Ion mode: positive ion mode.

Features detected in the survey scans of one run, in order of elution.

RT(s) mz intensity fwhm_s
189 186.957 3.4e1 7
189 145.937 1.3e1 3
189 700.157 2.5e1 5
189 145.930 1.4e1 5
189 114.975 1.1e1 5
189 158.006 1.0e1 2
190 112.015 1.2e1 6
192 192.068 1.5e1 3
192 159.097 1.4e1 3
193 110.021 1.0e1 4
193 483.050 4.0e1 2
194 389.238 1.4e1 3
194 112.017 1.3e1 14
194 139.024 1.1e1 17
194 166.090 1.0e1 4
195 117.939 1.0e1 3
197 154.994 1.1e1 5
198 186.960 2.8e1 11
198 110.018 1.1e1 6
198 338.091 3.7e1 3
199 111.987 1.6e1 6
200 159.971 1.0e1 4
200 261.141 4.4e1 4
201 727.203 1.7e1 4
201 730.164 2.1e1 3
203 186.958 3.8e1 13
203 112.961 1.5e1 12
203 346.237 1.0e1 4
203 145.931 1.4e1 11
204 568.111 1.4e1 3
204 581.143 1.1e1 6
204 114.971 1.3e1 5
205 156.967 1.2e1 8
206 169.981 1.0e1 13
206 147.048 1.8e1 4
206 395.125 1.0e1 3
209 112.959 1.2e1 3
210 611.168 4.7e1 3
213 117.092 3.8e1 2
213 233.982 2.7e1 3
215 111.988 1.5e1 5
215 295.129 3.5e1 2
215 436.175 2.8e1 8
216 634.065 4.7e1 3
216 349.182 2.6e1 2
216 681.069 2.2e1 3
216 339.047 1.1e1 3
217 607.602 4.9e1 3
217 635.075 3.5e1 4
217 634.558 1.9e1 3
217 629.127 1.3e1 4
218 693.081 5.1e1 4
218 114.969 1.3e1 6
218 501.114 1.2e1 5
219 727.203 2.9e1 3
221 444.219 1.7e1 4
221 145.937 1.1e1 4
222 147.046 3.1e1 3
222 621.221 1.7e1 3
222 263.140 1.7e1 5
222 112.960 1.6e1 5
223 169.981 1.4e1 7
224 110.018 1.1e1 4
224 171.993 1.0e1 7
225 128.952 5.1e1 39
225 727.198 2.6e1 3
225 145.934 1.2e1 7
225 159.965 1.1e1 5
225 126.962 1.1e1 3
225 111.982 1.9e1 12
225 112.016 1.5e1 4
226 114.972 1.9e1 3
226 156.969 1.4e1 4
227 111.986 2.2e1 4
227 597.150 3.4e1 5
228 634.071 3.6e1 3
228 318.029 1.5e1 6
228 207.071 1.0e1 3
229 680.071 5.1e1 6
229 406.163 1.9e1 6
229 675.102 1.6e1 6
230 115.963 1.1e1 4
231 393.207 2.5e1 3
231 339.552 1.0e1 5
231 636.070 2.5e1 4
231 634.565 2.0e1 4
231 111.981 1.5e1 3
231 339.542 1.2e1 4
232 608.106 4.8e1 2
232 422.159 3.5e1 3
232 302.211 1.2e1 4
233 600.105 3.8e1 4
233 1152.285 1.9e1 2
233 1185.247 1.6e1 4
233 182.970 1.2e1 5
233 115.968 1.1e1 6
233 588.141 4.8e1 3
233 592.114 4.7e1 2
233 1131.315 1.7e1 3
233 618.568 1.6e1 2
233 310.037 1.5e1 5
234 233.089 4.9e1 3
234 568.499 2.1e1 4
234 723.087 3.2e1 4
234 724.101 2.0e1 2
234 169.052 1.2e1 3
235 411.196 4.1e1 3
235 667.093 3.8e1 4
235 627.161 2.7e1 5
236 609.144 5.1e1 2
236 333.044 2.4e1 2
236 111.987 2.0e1 5
236 663.073 1.9e1 3
237 156.968 1.1e1 4
237 112.960 1.1e1 3
237 169.983 1.1e1 8
238 757.221 4.9e1 3
238 111.020 3.8e1 38
238 640.284 2.1e1 3
238 112.016 1.3e1 4
238 114.971 1.2e1 9
238 112.956 1.0e1 4
239 111.983 1.9e1 2
240 145.932 1.3e1 4
240 617.148 1.3e1 3
241 209.157 3.3e1 4
241 110.017 1.3e1 7
241 355.068 1.7e1 4
241 169.972 1.1e1 3
242 186.961 3.5e1 14
242 127.078 2.1e1 3
242 660.818 1.3e1 3
243 415.260 1.3e1 3
243 437.233 3.5e1 4
243 115.965 1.4e1 13
244 548.144 3.2e1 4
245 728.218 5.0e1 2
245 787.241 4.5e1 4
245 451.023 3.5e1 3
246 480.024 2.3e1 2
247 151.041 4.9e1 3
247 431.100 3.0e1 2
247 322.177 2.1e1 2
248 171.999 1.4e1 5
248 112.961 1.0e1 8
249 310.042 2.4e1 2
249 618.569 2.3e1 3
250 330.550 3.8e1 4
250 584.621 1.3e1 3
251 303.140 2.7e1 3
251 199.066 1.6e1 2
251 579.186 1.3e1 4
253 110.017 1.0e1 4
254 156.970 1.1e1 3
254 611.171 2.5e1 4
254 757.210 2.3e1 5
254 389.193 1.3e1 6
255 610.263 1.7e1 5
256 128.954 4.9e1 6
256 237.188 4.0e1 3
256 115.965 1.8e1 3
256 633.126 2.2e1 4
257 651.088 4.4e1 4
257 596.731 4.0e1 2
257 533.163 2.4e1 3
258 529.045 3.8e1 4
258 646.097 1.3e1 3
259 111.984 2.0e1 12
259 666.205 1.4e1 2
259 787.243 1.2e1 5
259 114.968 1.0e1 7
260 577.154 2.6e1 3
260 128.950 4.4e1 4
261 579.170 1.6e1 4
261 815.229 2.0e1 3
262 611.175 2.3e1 3
262 128.954 4.6e1 5
262 169.980 1.3e1 6
263 105.035 2.5e1 3
264 484.237 3.8e1 3
264 147.047 2.2e1 4
264 100.508 1.3e1 3
264 345.154 3.4e1 2
265 1302.278 5.0e1 3
265 623.126 3.5e1 4
265 520.339 2.2e1 4
265 652.122 1.8e1 3
265 803.212 1.7e1 5
265 320.075 1.7e1 4
265 171.998 1.4e1 6
265 681.137 5.1e1 2
265 801.200 4.8e1 3
265 1464.297 3.7e1 3
265 624.163 2.7e1 3
265 657.183 2.0e1 4
265 421.056 1.5e1 5
266 785.198 3.1e1 3
266 177.056 1.7e1 5
266 219.104 3.0e1 3
266 545.215 2.6e1 3
